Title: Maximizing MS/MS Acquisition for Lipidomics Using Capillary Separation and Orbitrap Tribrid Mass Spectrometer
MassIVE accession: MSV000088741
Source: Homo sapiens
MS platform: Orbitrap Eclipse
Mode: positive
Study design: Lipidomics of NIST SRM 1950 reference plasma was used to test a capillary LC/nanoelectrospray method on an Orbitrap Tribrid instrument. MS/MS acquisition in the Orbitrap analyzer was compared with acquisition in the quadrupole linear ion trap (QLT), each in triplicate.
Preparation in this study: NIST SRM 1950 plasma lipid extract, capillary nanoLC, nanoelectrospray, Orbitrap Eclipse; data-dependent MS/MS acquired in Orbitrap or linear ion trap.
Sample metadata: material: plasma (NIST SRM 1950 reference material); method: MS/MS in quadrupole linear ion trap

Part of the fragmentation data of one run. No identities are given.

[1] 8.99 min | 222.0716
m/e | I
----- | -----
73.006 | 10
74.003 | 6
80.982 | 3
91.027 | 12
92.083 | 9
100.081 | 3
149.935 | 2
165.997 | 5
173.954 | 3
204.054 | 100

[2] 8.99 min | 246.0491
m/e | I
----- | -----
69.060 | 30
73.009 | 23
84.080 | 27
99.090 | 39
101.021 | 27
102.090 | 64
115.026 | 57
146.083 | 29
164.036 | 100
203.989 | 47

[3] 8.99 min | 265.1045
m/e | I
----- | -----
80.925 | 100
83.030 | 13
98.971 | 22
102.065 | 31
135.008 | 21
145.052 | 32
158.940 | 25
202.104 | 13
204.991 | 20
223.065 | 42

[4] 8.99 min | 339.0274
m/e | I
----- | -----
80.908 | 46
91.018 | 46
104.992 | 29
135.053 | 98
144.890 | 29
158.947 | 29
172.976 | 28
185.116 | 20
202.976 | 100
270.888 | 47

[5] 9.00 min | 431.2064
m/e | I
----- | -----
90.930 | 39
98.937 | 22
119.067 | 53
123.111 | 24
124.105 | 16
134.983 | 25
158.951 | 63
216.110 | 100
217.110 | 80
227.048 | 42

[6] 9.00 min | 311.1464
m/e | I
----- | -----
73.031 | 14
91.081 | 19
123.089 | 7
134.976 | 18
174.962 | 13
221.077 | 76
225.003 | 34
230.961 | 17
239.079 | 100
243.060 | 10

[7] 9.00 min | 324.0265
m/e | I
----- | -----
58.931 | 8
81.029 | 19
84.046 | 5
120.011 | 9
145.094 | 10
149.825 | 6
164.076 | 100
183.026 | 6
202.065 | 17
300.037 | 5

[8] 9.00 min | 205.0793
m/e | I
----- | -----
66.035 | 7
80.883 | 100
122.995 | 7
133.001 | 9
147.078 | 20
149.075 | 9
163.015 | 9
163.917 | 43
164.959 | 22
165.939 | 95

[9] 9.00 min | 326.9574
m/e | I
----- | -----
80.874 | 60
83.027 | 27
98.954 | 100
153.025 | 13
164.086 | 16
189.025 | 13
190.973 | 40
230.956 | 18
233.036 | 15
266.939 | 13

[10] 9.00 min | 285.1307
m/e | I
----- | -----
54.931 | 7
80.929 | 100
88.040 | 16
90.984 | 35
99.001 | 19
142.057 | 17
143.105 | 21
144.117 | 20
148.977 | 16
217.052 | 9

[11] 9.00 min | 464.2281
m/e | I
----- | -----
102.046 | 32
119.048 | 41
123.125 | 24
133.017 | 26
149.019 | 33
151.024 | 27
166.942 | 30
335.187 | 33
361.038 | 100
431.095 | 42

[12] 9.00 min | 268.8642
m/e | I
----- | -----
54.974 | 32
80.951 | 20
82.944 | 8
88.981 | 3
90.997 | 3
99.135 | 100
132.997 | 4
142.962 | 3
188.926 | 23
208.948 | 4

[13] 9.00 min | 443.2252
m/e | I
----- | -----
91.075 | 17
102.067 | 13
123.062 | 24
133.000 | 25
148.948 | 16
167.017 | 19
221.026 | 69
238.995 | 100
248.987 | 21
299.055 | 23

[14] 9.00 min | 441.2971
m/e | I
----- | -----
80.970 | 17
99.066 | 100
102.023 | 44
118.990 | 6
123.160 | 15
140.109 | 20
184.164 | 18
193.100 | 7
341.241 | 12
352.091 | 31

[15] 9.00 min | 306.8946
m/e | I
----- | -----
80.891 | 53
90.966 | 100
120.983 | 77
170.954 | 78
186.948 | 37
191.110 | 56
213.079 | 24
246.829 | 26
248.984 | 90
289.131 | 27

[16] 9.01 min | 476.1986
m/e | I
----- | -----
80.928 | 63
90.969 | 36
158.869 | 31
216.886 | 100
223.058 | 37
227.097 | 47
238.956 | 39
301.906 | 43
334.690 | 50
343.092 | 41

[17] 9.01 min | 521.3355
m/e | I
----- | -----
102.109 | 6
123.131 | 14
184.229 | 6
202.060 | 6
216.004 | 12
391.818 | 5
392.334 | 12
421.237 | 8
453.202 | 12
485.394 | 100

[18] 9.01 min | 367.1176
m/e | I
----- | -----
81.006 | 22
84.965 | 15
105.044 | 17
135.006 | 16
191.070 | 18
203.064 | 27
226.033 | 63
243.968 | 100
248.942 | 29
306.940 | 18

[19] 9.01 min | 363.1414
m/e | I
----- | -----
56.983 | 9
80.986 | 9
90.960 | 100
121.059 | 10
123.037 | 5
149.043 | 33
158.855 | 64
226.934 | 12
304.914 | 14
327.180 | 6

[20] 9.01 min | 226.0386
m/e | I
----- | -----
54.974 | 68
56.939 | 4
68.947 | 5
79.093 | 9
80.997 | 30
98.935 | 5
105.031 | 100
116.930 | 8
147.090 | 9
207.110 | 5

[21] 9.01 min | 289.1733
m/e | I
----- | -----
80.990 | 58
102.028 | 34
123.062 | 49
143.040 | 27
144.989 | 30
148.017 | 44
148.944 | 45
166.136 | 27
168.029 | 100
202.175 | 71

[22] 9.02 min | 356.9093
m/e | I
----- | -----
80.975 | 51
90.890 | 100
123.167 | 54
143.070 | 76
202.110 | 38
216.089 | 74
220.895 | 90
250.142 | 37
288.927 | 26
298.946 | 32

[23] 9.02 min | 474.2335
m/e | I
----- | -----
80.981 | 6
102.066 | 7
115.109 | 4
123.105 | 38
158.968 | 16
176.052 | 11
216.132 | 100
220.054 | 4
260.047 | 64
342.114 | 3

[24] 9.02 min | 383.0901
m/e | I
----- | -----
80.971 | 14
82.904 | 11
135.008 | 8
188.899 | 6
203.059 | 100
216.143 | 11
241.981 | 26
246.993 | 7
266.904 | 7
342.865 | 5

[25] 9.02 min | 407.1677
m/e | I
----- | -----
80.950 | 26
83.043 | 28
90.887 | 27
135.014 | 100
202.983 | 51
231.051 | 23
270.925 | 38
289.033 | 25
311.069 | 23
347.051 | 29

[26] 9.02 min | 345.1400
m/e | I
----- | -----
81.007 | 8
84.088 | 6
102.109 | 100
123.107 | 31
144.982 | 13
184.111 | 7
189.082 | 7
206.086 | 20
223.003 | 6
246.133 | 85

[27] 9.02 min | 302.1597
m/e | I
----- | -----
57.985 | 10
62.000 | 6
80.991 | 10
85.122 | 4
102.083 | 100
123.068 | 41
145.048 | 6
162.032 | 8
176.003 | 6
202.074 | 27

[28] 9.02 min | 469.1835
m/e | I
----- | -----
80.978 | 17
86.076 | 15
102.090 | 100
123.041 | 21
168.160 | 35
184.205 | 26
216.873 | 18
369.404 | 18
451.242 | 41
452.187 | 69

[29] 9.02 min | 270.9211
m/e | I
----- | -----
81.032 | 18
82.957 | 16
104.960 | 67
117.071 | 13
123.120 | 11
134.911 | 100
145.003 | 12
220.913 | 11
228.965 | 10
242.967 | 12

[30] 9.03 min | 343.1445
m/e | I
----- | -----
80.920 | 100
90.957 | 39
102.134 | 19
123.109 | 34
143.099 | 39
144.955 | 14
163.017 | 21
201.975 | 43
216.950 | 15
220.054 | 19

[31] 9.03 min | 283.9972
m/e | I
----- | -----
54.966 | 11
80.952 | 18
88.095 | 54
89.090 | 20
142.138 | 100
143.014 | 99
145.036 | 7
152.060 | 12
202.107 | 10
225.982 | 11

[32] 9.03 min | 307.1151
m/e | I
----- | -----
80.959 | 39
90.931 | 65
121.146 | 73
170.905 | 84
187.008 | 30
191.035 | 54
213.007 | 43
246.980 | 23
249.045 | 100
289.186 | 29

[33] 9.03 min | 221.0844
m/e | I
----- | -----
73.093 | 27
75.013 | 8
81.006 | 5
91.109 | 26
93.043 | 12
95.123 | 6
148.985 | 100
177.097 | 8
205.033 | 20
209.081 | 7

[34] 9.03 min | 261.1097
m/e | I
----- | -----
80.942 | 100
82.962 | 9
120.101 | 5
135.036 | 50
144.942 | 4
177.005 | 8
201.168 | 4
203.140 | 8
218.960 | 4
243.250 | 4

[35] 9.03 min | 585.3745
m/e | I
----- | -----
102.094 | 76
123.005 | 47
184.106 | 59
202.047 | 81
216.155 | 92
284.149 | 100
371.202 | 67
385.244 | 72
402.192 | 21
485.334 | 37

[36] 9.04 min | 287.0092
m/e | I
----- | -----
69.052 | 15
81.004 | 35
82.897 | 100
90.927 | 40
99.094 | 19
160.963 | 17
166.946 | 34
189.061 | 36
218.895 | 14
269.186 | 16

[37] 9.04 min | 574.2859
m/e | I
----- | -----
81.080 | 7
123.130 | 44
159.017 | 29
176.184 | 7
216.119 | 95
319.993 | 6
360.211 | 100
386.428 | 6
422.113 | 5
433.367 | 6

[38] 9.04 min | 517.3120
m/e | I
----- | -----
123.099 | 82
142.024 | 44
200.161 | 80
220.926 | 57
225.070 | 61
238.974 | 52
255.193 | 45
257.147 | 53
302.233 | 75
449.369 | 100

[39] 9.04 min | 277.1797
m/e | I
----- | -----
57.966 | 25
97.081 | 21
123.090 | 18
171.196 | 15
201.951 | 17
204.001 | 100
206.045 | 45
216.106 | 13
222.090 | 97
236.154 | 20

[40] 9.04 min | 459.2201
m/e | I
----- | -----
91.028 | 18
123.098 | 18
148.992 | 52
167.037 | 41
221.128 | 49
225.059 | 100
226.957 | 17
239.083 | 71
295.111 | 28
298.997 | 71

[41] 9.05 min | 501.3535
m/e | I
----- | -----
80.922 | 13
102.039 | 100
123.083 | 31
142.053 | 14
184.125 | 25
200.147 | 45
202.997 | 22
257.091 | 36
401.146 | 55
441.060 | 13

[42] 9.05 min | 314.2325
m/e | I
----- | -----
81.026 | 28
85.037 | 23
91.056 | 100
91.982 | 53
99.072 | 9
123.131 | 13
149.041 | 42
150.013 | 30
216.117 | 10
225.136 | 45

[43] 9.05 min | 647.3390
m/e | I
----- | -----
102.090 | 9
123.062 | 20
158.891 | 6
216.139 | 100
386.177 | 9
402.232 | 6
433.324 | 61
448.908 | 8
499.253 | 7
540.135 | 7

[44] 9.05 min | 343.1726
m/e | I
----- | -----
80.976 | 100
91.026 | 48
105.058 | 23
123.131 | 51
143.045 | 39
145.017 | 22
163.067 | 25
202.094 | 57
220.032 | 34
343.176 | 71

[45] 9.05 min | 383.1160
m/e | I
----- | -----
80.958 | 12
82.950 | 6
134.969 | 10
188.866 | 6
203.060 | 100
216.024 | 8
242.052 | 19
246.886 | 7
322.977 | 7
342.862 | 6

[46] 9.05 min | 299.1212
m/e | I
----- | -----
80.952 | 12
82.949 | 7
90.961 | 6
104.938 | 10
117.012 | 8
135.050 | 6
162.971 | 9
164.952 | 20
241.043 | 6
281.104 | 100

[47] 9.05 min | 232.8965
m/e | I
----- | -----
56.958 | 23
82.923 | 29
96.929 | 100
104.961 | 53
106.942 | 23
152.950 | 57
175.094 | 32
176.976 | 58
205.040 | 35
214.946 | 27

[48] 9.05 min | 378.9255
m/e | I
----- | -----
82.976 | 100
123.143 | 59
134.951 | 62
143.039 | 64
175.000 | 39
202.140 | 48
216.157 | 50
242.964 | 62
250.203 | 60
321.046 | 56

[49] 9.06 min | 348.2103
m/e | I
----- | -----
80.959 | 14
82.900 | 16
145.000 | 16
147.049 | 33
184.116 | 76
185.054 | 100
213.013 | 14
228.973 | 16
230.901 | 21
291.016 | 16

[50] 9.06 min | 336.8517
m/e | I
----- | -----
82.873 | 100
90.913 | 26
102.027 | 22
143.037 | 52
160.988 | 20
200.980 | 22
218.910 | 25
220.882 | 42
230.895 | 36
278.939 | 33

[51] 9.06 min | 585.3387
m/e | I
----- | -----
102.098 | 78
123.077 | 51
184.152 | 60
202.036 | 85
216.170 | 100
284.086 | 73
302.181 | 23
371.251 | 83
385.237 | 55
485.354 | 27

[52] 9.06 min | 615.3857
m/e | I
----- | -----
102.070 | 34
123.012 | 39
202.113 | 23
216.170 | 100
246.059 | 29
314.116 | 23
371.213 | 19
401.159 | 59
401.486 | 36
515.450 | 51

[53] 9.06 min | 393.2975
m/e | I
----- | -----
80.959 | 27
102.065 | 46
123.077 | 100
143.058 | 25
193.052 | 18
202.080 | 33
202.876 | 21
209.072 | 18
215.188 | 13
215.986 | 30

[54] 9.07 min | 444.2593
m/e | I
----- | -----
56.943 | 7
71.053 | 10
121.085 | 5
123.043 | 3
139.027 | 14
185.083 | 24
202.244 | 4
203.138 | 100
239.137 | 3
444.260 | 8

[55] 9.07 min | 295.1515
m/e | I
----- | -----
73.033 | 22
81.019 | 11
90.958 | 80
102.096 | 12
123.085 | 15
143.055 | 8
158.945 | 19
202.096 | 10
225.011 | 100
226.967 | 18

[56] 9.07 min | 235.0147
m/e | I
----- | -----
57.002 | 100
80.911 | 9
86.123 | 12
95.039 | 8
102.113 | 17
109.000 | 7
119.105 | 6
123.044 | 14
179.147 | 93
217.121 | 8

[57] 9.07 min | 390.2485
m/e | I
----- | -----
90.996 | 21
99.038 | 23
102.082 | 100
123.121 | 37
184.035 | 28
189.028 | 21
202.128 | 32
209.945 | 22
290.224 | 65
322.097 | 22

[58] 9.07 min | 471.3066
m/e | I
----- | -----
81.017 | 16
128.138 | 12
164.930 | 30
184.136 | 17
202.079 | 27
302.182 | 21
331.190 | 28
370.880 | 11
371.262 | 100
424.309 | 26

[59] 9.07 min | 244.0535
m/e | I
----- | -----
54.946 | 68
83.102 | 100
84.903 | 64
86.991 | 35
103.045 | 27
104.095 | 33
123.115 | 21
144.050 | 86
164.040 | 59
226.106 | 54

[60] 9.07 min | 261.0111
m/e | I
----- | -----
80.920 | 100
82.922 | 15
133.062 | 4
135.015 | 48
142.998 | 5
144.986 | 5
176.992 | 6
202.961 | 10
219.045 | 5
242.994 | 4
